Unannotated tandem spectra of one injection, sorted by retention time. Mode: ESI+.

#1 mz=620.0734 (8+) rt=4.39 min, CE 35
++++ [over 50%]: 620.0737, 692.0758, 692.2189, 692.3622, 692.5056
+++ [20 to 50%]: 178.2838, 612.0737, 675.8702, 689.6461, 692.6486, 707.2159, 774.2193
++ [5 to 20%]: 611.9491, 657.1896, 676.0357, 690.0760, 691.9337, 692.7913, 706.8799, 707.0482, 788.4278, 887.9628

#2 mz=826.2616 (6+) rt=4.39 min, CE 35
++++ [over 50%]: 826.2628
++ [5 to 20%]: 887.9640, 888.4655
+ [up to 5%]: 226.1190, 244.1295, 546.1857, 569.2570, 823.2662, 823.5970, 823.7630, 888.9657, 902.3582, 920.0817, 920.2792, 967.2736, 967.5240, 985.0306, 985.2805, 985.5313, 1013.5530, 1013.8011, 1105.5518

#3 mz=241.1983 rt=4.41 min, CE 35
++++ [over 50%]: 75.0259, 93.0365
+++ [20 to 50%]: 241.1986
++ [5 to 20%]: 115.0572, 213.1672

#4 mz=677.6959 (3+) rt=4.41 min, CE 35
++++ [over 50%]: 234.1089, 665.6901, 899.4917, 899.9921, 900.4897, 943.0069, 943.5092
+++ [20 to 50%]: 178.2834, 199.1804, 217.0820, 408.8615, 621.3495, 656.8787, 666.0278, 672.3641, 727.4240, 727.9285, 848.9657, 849.4655, 934.0014, 934.5004, 944.0074

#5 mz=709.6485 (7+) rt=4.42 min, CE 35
++++ [over 50%]: 707.3730, 707.5155, 810.4199, 810.5865, 810.7531, 810.9204, 830.9088, 831.4105
+++ [20 to 50%]: 226.1197, 655.7509, 655.9513, 656.1516, 661.1494, 661.3496, 661.5497, 661.7502, 707.2292, 707.6572, 707.8016, 810.2518, 811.0872, 831.9114

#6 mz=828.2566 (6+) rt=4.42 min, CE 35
++++ [over 50%]: 828.2595
+ [up to 5%]: 213.0878, 226.1196, 240.1354, 244.1302, 313.1885, 769.6464, 773.9001, 774.1507, 774.4021, 825.0947, 825.2616, 825.4312, 825.5967, 826.4418, 826.6940, 830.9048, 831.4062, 935.9776, 936.4793, 936.9813, 993.5092

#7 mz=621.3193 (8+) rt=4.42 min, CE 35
++++ [over 50%]: 694.7889, 694.9314, 695.0739, 695.2164
+++ [20 to 50%]: 618.9450, 619.0706, 619.1955, 619.3196, 621.3212, 694.6459, 695.3595
++ [5 to 20%]: 655.7499, 655.9501, 656.1508, 661.3485, 676.3533, 676.7825, 690.7894, 690.9325, 691.2189, 695.5027, 778.3867

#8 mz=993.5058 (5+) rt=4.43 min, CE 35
++++ [over 50%]: 993.5125
+ [up to 5%]: 213.0876, 226.1194, 240.1352, 244.1299, 313.1882, 344.1288, 544.2095, 972.5049, 989.7106, 989.9106, 990.1111, 990.3070, 990.5145, 1005.4503, 1101.5768, 1101.9099, 1148.3413, 1148.5946, 1148.8434, 1660.8073, 1661.8090

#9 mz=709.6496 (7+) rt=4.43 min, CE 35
++++ [over 50%]: 709.6601, 810.4177, 810.5843, 810.7513
+++ [20 to 50%]: 655.7496, 655.9495, 656.1503, 661.3479, 661.5486, 661.7488, 707.2244, 707.3675, 707.5100, 707.6535, 810.9186, 830.9069, 831.4081
++ [5 to 20%]: 226.1194, 655.5486, 707.7957, 773.8988, 810.2493

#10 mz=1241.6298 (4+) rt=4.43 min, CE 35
++++ [over 50%]: 1241.6409
+ [up to 5%]: 213.0876, 226.1195, 240.1352, 244.1301, 344.1290, 544.2103, 1101.5793, 1101.9137, 1236.8867, 1237.1371, 1237.3898, 1237.6390, 1465.7825, 1466.2814, 1525.1208, 1530.7924, 1531.1259, 1531.4600, 1531.7949, 1660.8121, 1661.8146

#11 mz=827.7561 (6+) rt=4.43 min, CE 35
++++ [over 50%]: 178.2857, 226.1191, 240.1348, 825.4243, 827.7595, 830.9050, 831.4085
+++ [20 to 50%]: 183.1496, 213.0872, 244.1297, 344.1280, 544.2090, 769.6468, 773.6481, 773.8982, 774.1485, 774.4001, 825.0873, 831.9121, 935.9751, 936.4779, 993.5079

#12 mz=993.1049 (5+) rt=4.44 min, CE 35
++++ [over 50%]: 226.1201, 994.7181
+++ [20 to 50%]: 213.0881, 240.1358, 244.1308, 344.1304, 544.2119, 972.7109, 989.9141, 990.1175, 990.3132, 990.5175, 990.7114, 1148.6014, 1148.8529, 1149.1008, 1661.8298
++ [5 to 20%]: 313.1890, 831.4171, 972.5109, 972.9089, 1101.9197

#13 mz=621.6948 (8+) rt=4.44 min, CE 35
++++ [over 50%]: 618.9440, 619.3198, 694.7877, 694.9310, 695.0740, 695.2171, 695.3600
+++ [20 to 50%]: 619.0699, 619.1948, 619.4453, 655.9495, 694.6449, 695.5029, 695.6466
++ [5 to 20%]: 618.8190, 655.5488, 655.7500, 676.3530, 676.6398, 690.7886, 691.0757, 691.2193

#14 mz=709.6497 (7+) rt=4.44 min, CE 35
++++ [over 50%]: 810.7532, 810.9202
+++ [20 to 50%]: 178.2837, 226.1194, 655.9510, 656.1506, 656.3537, 661.3482, 661.5500, 661.7495, 661.9507, 695.0746, 707.5088, 707.6512, 707.7958, 707.9371, 810.5854, 811.0875, 811.2534, 830.9088, 831.4102, 831.9107

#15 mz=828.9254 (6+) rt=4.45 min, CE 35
++++ [over 50%]: 828.9257
+++ [20 to 50%]: 178.2883, 226.1186, 831.4069
++ [5 to 20%]: 178.2783, 183.1492, 213.0871, 240.1348, 244.1292, 769.8915, 773.8980, 774.1470, 774.4045, 820.7558, 820.9213, 822.9261, 825.2559, 826.9313, 830.9038, 831.9116, 908.1420, 936.4752

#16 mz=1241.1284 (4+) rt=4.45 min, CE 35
++++ [over 50%]: 1241.1378
++ [5 to 20%]: 226.1193, 1237.1344, 1530.7902, 1531.1257, 1660.8105
+ [up to 5%]: 178.2838, 213.0874, 240.1349, 244.1298, 344.1288, 544.2099, 1101.5774, 1236.8842, 1237.3864, 1465.2816, 1465.7805, 1524.7898, 1525.1207, 1530.4557, 1531.4596, 1661.8121

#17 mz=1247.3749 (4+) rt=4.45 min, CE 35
++++ [over 50%]: 1247.3815
+ [up to 5%]: 178.2807, 213.0876, 226.1194, 240.1352, 244.1301, 344.1289, 1236.1263, 1242.3776, 1242.6254, 1242.8787, 1243.1254, 1243.3733, 1243.6311, 1532.7765, 1538.1121, 1538.4485, 1538.7855, 1539.1162, 1539.4551, 1682.7905, 1683.7933

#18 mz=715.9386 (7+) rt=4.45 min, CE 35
++++ [over 50%]: 715.9425
++ [5 to 20%]: 663.9561, 664.1562, 669.5541, 669.7560, 669.9564, 713.0843, 713.2269, 713.3693, 713.5124, 713.6545, 817.2570, 817.4243, 817.5917, 817.7578, 830.9098, 831.4113
+ [up to 5%]: 226.1196, 713.7965, 784.1564, 817.9257, 831.9135

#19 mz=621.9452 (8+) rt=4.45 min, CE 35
++++ [over 50%]: 694.9311, 695.0739
+++ [20 to 50%]: 619.0695, 619.1947, 619.3199, 694.7874, 695.2172, 695.3608, 695.5034
++ [5 to 20%]: 618.9435, 619.4448, 619.5711, 655.9495, 661.3484, 661.5481, 676.4958, 676.6379, 690.9317, 691.0759, 692.3579, 692.5004, 778.3866

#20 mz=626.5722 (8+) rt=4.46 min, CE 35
++++ [over 50%]: 700.6491, 700.7924, 700.9356, 701.0781, 701.2213
+++ [20 to 50%]: 624.0722, 624.1981, 624.3228, 624.4487, 624.5740, 626.5737, 700.5046
++ [5 to 20%]: 178.2861, 663.7545, 663.9555, 664.1559, 664.3561, 682.3580, 682.6438, 698.3619, 701.3646, 701.5071

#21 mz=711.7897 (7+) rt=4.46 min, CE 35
++++ [over 50%]: 178.2829, 709.7906, 711.7913, 812.9134, 813.0804, 813.2497, 813.4148, 830.9094
+++ [20 to 50%]: 226.1188, 658.9479, 664.5484, 664.9457, 709.2172, 709.3624, 709.5044, 709.6486, 709.9333, 710.0775, 710.2194, 813.5829, 813.7496, 831.4091

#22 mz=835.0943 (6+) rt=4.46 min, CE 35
++++ [over 50%]: 835.0964
++ [5 to 20%]: 831.9215
+ [up to 5%]: 178.2878, 183.1494, 213.0870, 226.1190, 240.1346, 244.1295, 783.9058, 784.1558, 784.4074, 830.0911, 830.9068, 831.4115, 832.0934, 832.2596, 832.4235, 836.9398, 837.1877, 935.9769, 964.4957, 1005.4521

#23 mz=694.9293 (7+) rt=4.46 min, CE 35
++++ [over 50%]: 694.9299
++ [5 to 20%]: 226.1187, 655.5479, 655.7482, 655.9487, 656.1497, 656.3533, 661.3470, 661.5488, 661.7483, 690.6456, 690.7880, 690.9308, 691.0748, 691.2177, 691.3606, 692.2145, 692.3577, 692.4996, 692.6444, 778.3853, 778.8862

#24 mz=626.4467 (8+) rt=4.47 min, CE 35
++++ [over 50%]: 700.6469, 700.7899, 700.9329, 701.0765
+++ [20 to 50%]: 624.0711, 624.1967, 624.3220, 624.4466, 624.5723, 626.4477, 682.4987, 701.3613
++ [5 to 20%]: 623.9431, 624.6972, 663.9523, 682.3560, 682.6412, 696.9328, 697.0764, 698.0738, 700.5038, 701.2193

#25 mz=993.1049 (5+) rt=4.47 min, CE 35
++++ [over 50%]: 994.7123
+++ [20 to 50%]: 213.0875, 226.1192, 990.3111, 994.9120, 1149.3490
++ [5 to 20%]: 240.1350, 244.1300, 344.1296, 544.2109, 972.9005, 973.1027, 985.1053, 990.5118, 990.7102, 990.9148, 1005.4377, 1006.4568, 1102.5730, 1148.8467, 1149.1007, 1661.8148

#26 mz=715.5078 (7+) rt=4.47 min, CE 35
++++ [over 50%]: 715.5092
+++ [20 to 50%]: 663.9528, 664.1533, 669.5524, 669.7534, 713.0816, 713.2250, 713.3670, 713.5089, 817.2521, 817.4207, 817.5873, 817.7547, 830.9067, 831.4067
++ [5 to 20%]: 178.2883, 226.1187, 240.1345, 669.9534, 784.1531, 817.0873, 831.9090

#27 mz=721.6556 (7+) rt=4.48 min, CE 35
++++ [over 50%]: 721.6561, 831.9211, 832.0910, 832.2584, 832.4244
+++ [20 to 50%]: 829.9245, 830.0909, 830.2574, 832.5924
++ [5 to 20%]: 178.2820, 570.0839, 713.2245, 713.3646, 713.5089, 824.2556, 824.4221, 824.5923, 830.4235, 830.5938, 830.9086, 831.4061, 831.7567

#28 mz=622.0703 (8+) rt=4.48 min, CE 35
++++ [over 50%]: 695.0726, 695.2158
+++ [20 to 50%]: 178.2850, 619.1940, 619.3188, 694.9291
++ [5 to 20%]: 619.0679, 619.4438, 619.5694, 655.7495, 655.9490, 656.1497, 661.5473, 668.3490, 676.4950, 676.6377, 676.7792, 691.0732, 691.2162, 692.4988, 695.3592, 695.5025

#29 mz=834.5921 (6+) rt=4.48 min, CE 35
++++ [over 50%]: 834.5922
++ [5 to 20%]: 213.0867, 226.1189, 240.1343, 779.6489, 783.9059, 830.9092, 831.4086, 831.7566, 831.9208, 832.0912
+ [up to 5%]: 178.2858, 244.1292, 344.1280, 784.1544, 817.2536, 822.4088, 829.9316, 832.2589, 832.4277, 935.9818, 1005.4448

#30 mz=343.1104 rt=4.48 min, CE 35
++++ [over 50%]: 191.0326, 209.0432
+++ [20 to 50%]: 146.0394, 343.1108
++ [5 to 20%]: 164.0498, 173.0219, 227.0539

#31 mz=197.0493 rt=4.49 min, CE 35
++++ [over 50%]: 197.0495
++ [5 to 20%]: 71.0491, 81.0697, 95.0855, 113.0819, 179.0392
+ [up to 5%]: 55.0178, 62.9816, 67.0542, 79.0541, 85.0284, 91.0542, 93.0698, 95.0488, 99.0438, 111.0556, 111.0806, 119.0857, 134.0456, 147.8876, 155.0932, 161.1326

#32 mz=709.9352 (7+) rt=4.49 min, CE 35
++++ [over 50%]: 709.9376
+++ [20 to 50%]: 810.7520
++ [5 to 20%]: 178.2881, 655.7494, 655.9495, 661.1479, 661.3485, 661.5487, 661.7490, 661.9501, 707.2213, 707.3651, 707.5076, 707.6505, 707.7946, 810.4174, 810.5846, 810.9186, 811.0870, 830.9073, 831.4099
+ [up to 5%]: 811.2516

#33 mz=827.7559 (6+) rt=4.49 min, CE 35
++++ [over 50%]: 827.7578
+++ [20 to 50%]: 178.2819
++ [5 to 20%]: 183.1493, 213.0871, 226.1188, 240.1343, 773.6488, 773.8994, 774.1496, 818.2358, 825.0896, 825.2618, 825.4237, 825.5914, 830.9081, 831.4081, 831.9097, 935.9771, 936.4813, 936.9808, 951.1501, 993.5122

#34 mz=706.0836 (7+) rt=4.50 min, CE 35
++++ [over 50%]: 706.0900
++ [5 to 20%]: 788.2289, 788.4290, 788.6294, 886.3654, 887.9667, 888.4683
+ [up to 5%]: 226.1195, 244.1300, 569.2592, 757.3213, 773.3168, 773.8206, 774.0206, 774.2218, 774.4225, 785.0275, 788.0286, 788.8300, 887.3688, 888.9691, 1105.5531

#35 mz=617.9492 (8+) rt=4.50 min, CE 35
++++ [over 50%]: 617.9512
+++ [20 to 50%]: 689.7922, 689.9354, 690.0784, 690.2213
++ [5 to 20%]: 569.2580, 657.0242, 657.1910, 657.3583, 675.8710, 676.0386, 676.2057, 690.3641, 706.8823, 707.0495, 707.2162, 707.3832, 774.0196, 788.2269, 788.4277, 887.9650, 888.4666

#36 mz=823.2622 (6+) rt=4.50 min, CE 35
++++ [over 50%]: 823.2723
+++ [20 to 50%]: 887.9647, 888.4658
++ [5 to 20%]: 213.0874, 226.1193, 244.1297, 530.1934, 569.2578, 820.7646, 820.9327, 886.3632, 887.3669, 888.9679, 916.8813, 917.0807, 967.2733, 967.5207, 967.7734, 985.0313, 985.2820, 985.5323, 1105.5499

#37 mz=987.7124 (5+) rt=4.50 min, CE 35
++++ [over 50%]: 987.7233
+++ [20 to 50%]: 1145.8539
++ [5 to 20%]: 213.0873, 226.1191, 244.1298, 530.1940, 719.4088, 887.9676, 976.5121, 984.5167, 984.7176, 984.9169, 1105.5559, 1145.3538, 1145.6030, 1146.1039, 1146.3555, 1146.6058, 1774.9291
+ [up to 5%]: 888.4675, 984.3174, 1775.9261

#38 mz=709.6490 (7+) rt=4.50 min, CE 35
++++ [over 50%]: 709.6514, 810.5849, 810.7522
+++ [20 to 50%]: 655.7495, 655.9499, 661.3481, 661.5490, 707.2213, 707.3643, 707.5081, 707.6503, 810.4177, 810.9180, 830.9077, 831.4116
++ [5 to 20%]: 178.2862, 226.1192, 655.5488, 656.1500, 810.2515, 811.0859, 826.4325

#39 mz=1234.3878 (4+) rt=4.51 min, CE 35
++++ [over 50%]: 1234.3947
+++ [20 to 50%]: 226.1192, 1527.1299, 1527.4666, 1527.8000
++ [5 to 20%]: 213.0874, 244.1297, 530.1937, 719.4069, 1230.1412, 1230.3931, 1230.6428, 1230.8936, 1231.1469, 1413.0953, 1456.7740, 1521.4613, 1521.7955, 1526.7964, 1528.1364, 1774.9231, 1775.9272

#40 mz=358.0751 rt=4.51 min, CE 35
++++ [over 50%]: 161.0037, 179.0144, 248.0625, 313.0820
+++ [20 to 50%]: 132.0054, 217.0165, 224.0077, 230.0521, 250.0782, 282.0679, 295.0715, 358.0751
++ [5 to 20%]: 159.9959, 162.0114, 176.9988, 207.0366, 208.0125, 219.0322, 225.0155, 232.0677, 235.0591, 242.0182

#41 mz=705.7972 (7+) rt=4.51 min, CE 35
++++ [over 50%]: 569.2574, 705.8009, 788.4263, 788.6273, 886.3624, 887.9643, 888.4656
+++ [20 to 50%]: 178.2875, 226.1188, 244.1297, 699.5108, 699.7953, 773.3141, 774.0185, 774.2217, 774.4189, 774.6200, 784.8247, 788.2256, 788.8271, 887.3663, 888.9666

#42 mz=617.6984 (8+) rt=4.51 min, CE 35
++++ [over 50%]: 617.6991, 689.7922, 689.9354, 707.0493
+++ [20 to 50%]: 569.2581, 657.0239, 657.1907, 657.3589, 675.8713, 676.0387, 690.0783, 690.2213, 690.3651, 706.8824, 788.4278, 887.9648
++ [5 to 20%]: 676.2050, 689.6497, 707.2156, 774.2209, 788.2280, 888.4672

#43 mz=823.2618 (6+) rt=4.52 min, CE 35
++++ [over 50%]: 823.2657
++ [5 to 20%]: 226.1188, 244.1295, 719.4063, 816.2633, 886.3641, 887.9665, 888.4659, 916.6813, 916.8801, 967.2743, 985.0320, 985.2832, 985.5333, 1105.5514
+ [up to 5%]: 213.0871, 530.1925, 888.9667, 967.5213, 967.7720, 1013.3033, 1319.6888

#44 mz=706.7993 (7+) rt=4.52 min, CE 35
++++ [over 50%]: 706.7994
+++ [20 to 50%]: 569.2567, 774.4204, 788.4266, 788.6281, 788.8272, 886.3625, 888.4654, 888.9674
++ [5 to 20%]: 226.1187, 696.0741, 703.6495, 773.3145, 774.0186, 774.2200, 774.6201, 785.0238, 811.2427, 887.3658, 887.9631, 889.4692, 1105.5503

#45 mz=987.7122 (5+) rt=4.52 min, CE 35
++++ [over 50%]: 226.1192, 989.3181, 1145.8512, 1146.1038, 1146.3531, 1146.6023
+++ [20 to 50%]: 178.2814, 213.0874, 244.1298, 530.1946, 719.4068, 984.5167, 984.7160, 984.9152, 985.1125, 989.5146, 1052.5546, 1105.5531, 1141.8489, 1145.6005, 1319.6881, 1774.9253

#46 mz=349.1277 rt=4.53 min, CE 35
++++ [over 50%]: 197.0495
+++ [20 to 50%]: 329.1223
++ [5 to 20%]: 170.0671, 215.0604, 266.1183, 284.1288
+ [up to 5%]: 239.1353, 286.0768, 293.1011

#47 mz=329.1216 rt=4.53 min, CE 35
++++ [over 50%]: 98.9842, 239.1353, 266.1180, 284.1285
+++ [20 to 50%]: 329.1222
++ [5 to 20%]: 168.0715, 174.9924, 195.0541, 195.0631, 213.0643, 221.1246, 248.1072
+ [up to 5%]: 88.0660, 166.0558, 176.9892, 179.0590, 203.1142, 219.1092, 237.1196, 311.1138

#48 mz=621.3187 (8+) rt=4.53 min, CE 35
++++ [over 50%]: 618.9422, 694.7864, 694.9297, 695.0725, 695.2156
+++ [20 to 50%]: 619.0683, 619.1926, 619.3178, 621.3194, 655.7479, 676.3510, 694.6439, 695.3582
++ [5 to 20%]: 178.2798, 618.8187, 619.4438, 661.3470, 661.7470, 690.9307, 695.5012, 778.3842, 778.8851

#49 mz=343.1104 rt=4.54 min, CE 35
++++ [over 50%]: 209.0430, 227.0537
+++ [20 to 50%]: 164.0497, 191.0325, 343.1106
++ [5 to 20%]: 146.0392
+ [up to 5%]: 173.0215, 182.0603

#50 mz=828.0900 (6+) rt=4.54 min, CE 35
++++ [over 50%]: 828.0916
++ [5 to 20%]: 178.2809
+ [up to 5%]: 178.2922, 213.0867, 226.1188, 240.1343, 244.1296, 745.6366, 773.6478, 773.8973, 774.3984, 810.7507, 820.4227, 824.9207, 825.2567, 830.9069, 831.4101, 869.4557, 935.9753, 936.4841, 1005.4461, 1031.5287

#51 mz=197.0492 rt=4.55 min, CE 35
++++ [over 50%]: 197.0494
+++ [20 to 50%]: 81.0698, 99.0440, 113.0822
++ [5 to 20%]: 55.9361, 57.0698, 59.8912, 67.0542, 71.0491, 79.0541, 85.0284, 95.0854, 97.0647, 107.0850, 121.0839, 121.1012, 133.1014, 137.0960, 179.0722, 179.0929, 179.1071, 179.1427

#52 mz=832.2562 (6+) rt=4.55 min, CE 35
++++ [over 50%]: 832.2583
++ [5 to 20%]: 178.2832
+ [up to 5%]: 212.1028, 213.0873, 226.1187, 244.1293, 344.1282, 544.2100, 779.8965, 780.3961, 804.1658, 829.2584, 829.4224, 829.5921, 916.3790, 940.2870, 951.6968, 958.4888, 977.6966, 1001.5125, 1039.5272, 1040.1931

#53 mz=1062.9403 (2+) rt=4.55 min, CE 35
++++ [over 50%]: 1062.9414
++ [5 to 20%]: 235.1191, 240.1344, 454.2301, 472.2404
+ [up to 5%]: 207.1242, 227.1026, 334.1879, 463.2289, 698.3362, 875.3625, 1031.5155, 1052.3828, 1054.4319, 1181.4280, 1278.4803, 1407.5184, 1408.5282, 1427.5466, 1428.5430, 1653.6376, 1654.6423

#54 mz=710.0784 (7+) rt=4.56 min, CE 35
++++ [over 50%]: 710.0794
++ [5 to 20%]: 178.2817, 226.1188, 655.7485, 655.9490, 661.3475, 661.5475, 661.9504, 707.3645, 707.5084, 707.6508, 707.7932, 773.8988, 810.4169, 810.5837, 810.7510, 810.9178, 811.0848, 830.9061, 831.4080, 831.9092
+ [up to 5%]: 811.2543

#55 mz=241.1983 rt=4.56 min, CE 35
++++ [over 50%]: 75.0260, 93.0365
+++ [20 to 50%]: 241.1986
++ [5 to 20%]: 115.0572, 213.1670
+ [up to 5%]: 223.0493

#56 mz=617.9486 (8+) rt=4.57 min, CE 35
++++ [over 50%]: 617.9493
+++ [20 to 50%]: 569.2570, 657.1902, 689.7903, 689.9349, 690.0774, 690.2203
++ [5 to 20%]: 178.2826, 226.1187, 615.9478, 657.0225, 657.3571, 657.5247, 675.8702, 690.3638, 690.5074, 706.8820, 707.0483, 707.3818, 764.0683, 788.2253, 888.4630

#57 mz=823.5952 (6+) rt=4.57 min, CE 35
++++ [over 50%]: 823.5970
++ [5 to 20%]: 887.9635, 888.4642, 967.5192
+ [up to 5%]: 213.0874, 226.1187, 244.1297, 530.1928, 569.2572, 820.9323, 821.0979, 886.3633, 887.3718, 888.9673, 945.5136, 967.2745, 976.5039, 985.0308, 985.2796, 985.5333, 1105.5540, 1319.6849

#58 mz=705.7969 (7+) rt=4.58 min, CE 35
++++ [over 50%]: 705.7981
+++ [20 to 50%]: 569.2574, 774.0180, 788.2257, 788.4269, 886.3621, 887.3661, 887.9645, 888.4640
++ [5 to 20%]: 226.1187, 699.7906, 767.4164, 774.2190, 774.4218, 774.6193, 784.6216, 788.0277, 788.6276, 788.8266, 811.2419, 888.9683, 967.2708

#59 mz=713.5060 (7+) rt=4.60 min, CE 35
++++ [over 50%]: 713.5099
+++ [20 to 50%]: 814.4186, 814.5858, 814.7534, 814.9205
++ [5 to 20%]: 660.5501, 660.7509, 666.1494, 666.3507, 666.5502, 666.7501, 710.6514, 710.7930, 710.9372, 711.0811, 711.2230, 779.9005, 780.1512, 815.0872, 815.2518, 830.9092, 831.4103

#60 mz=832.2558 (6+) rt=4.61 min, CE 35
++++ [over 50%]: 832.2581
+ [up to 5%]: 178.2800, 178.2898, 183.1495, 213.0871, 226.1190, 240.1342, 244.1295, 313.1877, 751.3876, 771.3945, 775.6411, 779.8982, 780.1481, 814.5861, 814.9180, 824.7518, 828.9261, 829.0895, 829.2532, 829.4211, 977.6993

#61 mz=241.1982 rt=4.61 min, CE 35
++++ [over 50%]: 75.0260, 93.0365
+++ [20 to 50%]: 241.1985
++ [5 to 20%]: 115.0572, 213.1668
+ [up to 5%]: 59.0311

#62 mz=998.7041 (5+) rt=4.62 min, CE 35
++++ [over 50%]: 998.7095
++ [5 to 20%]: 226.1192
+ [up to 5%]: 178.2800, 213.0872, 240.1349, 244.1294, 355.1613, 775.8986, 832.4298, 832.6865, 977.5042, 986.3059, 994.5071, 994.7020, 994.9072, 995.1142, 995.3071, 996.0175, 1154.5892, 1154.8429, 1155.0906, 1155.3436

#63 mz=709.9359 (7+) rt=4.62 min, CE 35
++++ [over 50%]: 709.9376
++ [5 to 20%]: 226.1185, 655.5468, 655.7478, 661.3472, 707.2222, 707.3633, 707.6495, 810.4136, 810.7508, 810.9179, 811.0853, 830.9054, 831.4077
+ [up to 5%]: 635.5240, 655.9486, 661.5458, 695.0738, 703.3602, 707.5088, 745.8900, 831.9084

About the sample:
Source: Homo sapiens
Mass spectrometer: Thermo Orbitrap Fusion Lumos Tribrid
Clinical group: leukemia
Method: reversed-phase positive mode
Material: pre-infusion CD19 CAR-T cells
Sample: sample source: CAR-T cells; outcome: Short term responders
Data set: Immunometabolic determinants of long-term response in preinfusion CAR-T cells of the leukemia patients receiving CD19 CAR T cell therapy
